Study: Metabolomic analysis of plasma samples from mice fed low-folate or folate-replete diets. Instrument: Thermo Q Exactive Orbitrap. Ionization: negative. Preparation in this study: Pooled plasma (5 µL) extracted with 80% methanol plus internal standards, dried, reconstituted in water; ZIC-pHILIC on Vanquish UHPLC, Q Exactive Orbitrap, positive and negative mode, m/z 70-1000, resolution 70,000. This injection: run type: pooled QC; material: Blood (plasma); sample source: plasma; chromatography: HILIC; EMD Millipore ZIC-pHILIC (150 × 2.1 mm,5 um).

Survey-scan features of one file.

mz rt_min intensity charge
94.981 0.27 3.0e6 -
166.055 0.29 2.9e6 -
194.906 0.68 7.8e5 -
94.981 0.78 3.1e6 -
94.981 0.92 3.1e6 -
94.981 1.04 3.1e6 -
166.055 1.40 3.1e6 -
366.015 1.49 5.0e5 2
465.305 1.52 1.6e6 1
296.086 1.52 1.5e6 2
297.084 1.52 1.1e6 2
885.556 1.54 8.2e6 1
857.525 1.54 1.6e6 1
278.226 1.54 1.3e6 2
484.306 1.54 9.6e5 1
557.460 1.56 1.6e6 1
654.305 1.56 1.4e6 1
945.362 1.56 1.0e6 1
559.475 1.56 9.6e5 1
883.540 1.56 8.5e5 1
555.444 1.56 7.6e5 1
627.502 1.56 5.7e5 1
94.981 1.58 3.2e6 -
892.577 1.58 5.8e5 1
861.556 1.58 4.8e5 1
866.562 1.60 4.2e6 1
312.291 1.60 7.9e5 1
816.545 1.60 5.5e5 1
842.562 1.62 5.3e6 1
844.577 1.62 3.1e6 -
894.592 1.62 9.8e5 -
123.902 1.62 8.8e5 -
339.201 1.62 7.4e5 -
355.265 1.64 5.6e5 -
840.547 1.64 5.3e5 1
818.560 1.66 9.7e6 1
507.274 1.66 5.0e5 -
671.468 1.66 4.7e5 -
309.280 1.68 3.5e6 1
329.249 1.68 3.0e6 1
311.169 1.68 2.4e6 1
870.593 1.68 2.4e6 1
325.185 1.68 2.3e6 1
307.265 1.68 2.1e6 1
845.581 1.68 1.3e6 -
297.154 1.68 1.1e6 1
331.265 1.68 1.0e6 1
311.296 1.68 6.5e5 -
295.264 1.68 5.9e5 -
895.596 1.68 5.5e5 1
90.954 1.68 5.0e5 -
327.234 1.70 2.2e7 1
846.593 1.70 4.2e6 1
298.944 1.70 4.0e6 -
269.249 1.70 1.5e6 1
447.349 1.70 5.3e5 -
255.233 1.72 1.8e8 1
279.233 1.72 1.7e8 1
281.249 1.72 1.5e8 1
253.218 1.72 7.7e7 1
283.264 1.72 2.9e7 1
277.218 1.72 2.9e7 1
303.233 1.72 1.6e7 1
374.246 1.72 1.1e7 1
305.249 1.72 4.7e6 1
301.218 1.72 3.5e6 1
265.148 1.72 2.3e6 1
267.233 1.72 2.2e6 1
299.260 1.72 1.1e6 1
278.249 1.72 8.5e5 -
445.333 1.72 5.0e5 1
241.218 1.74 2.1e6 1
249.186 1.74 7.5e5 -
319.229 1.74 5.0e5 -
344.154 1.75 3.7e6 1
297.244 1.75 1.8e6 1
237.186 1.75 1.6e6 1
251.202 1.75 1.4e6 1
291.070 1.75 1.2e6 1
253.181 1.75 8.3e5 -
275.202 1.75 6.6e5 -
227.202 1.77 2.7e7 1
225.186 1.77 5.9e6 1
237.150 1.77 5.0e6 1
280.265 1.77 3.1e6 -
295.229 1.77 1.2e6 1
342.229 1.77 8.9e5 1
235.171 1.77 7.7e5 -
872.605 1.77 7.0e5 -
221.155 1.77 6.1e5 -
367.286 1.77 5.6e5 -
223.171 1.79 2.8e6 1
269.212 1.79 8.6e5 -
248.081 1.79 7.8e5 2
213.186 1.79 5.0e5 -
628.329 1.81 5.1e6 1
199.171 1.81 4.6e6 1
606.343 1.81 2.2e6 -
500.279 1.81 2.1e6 1
271.228 1.81 1.8e6 -
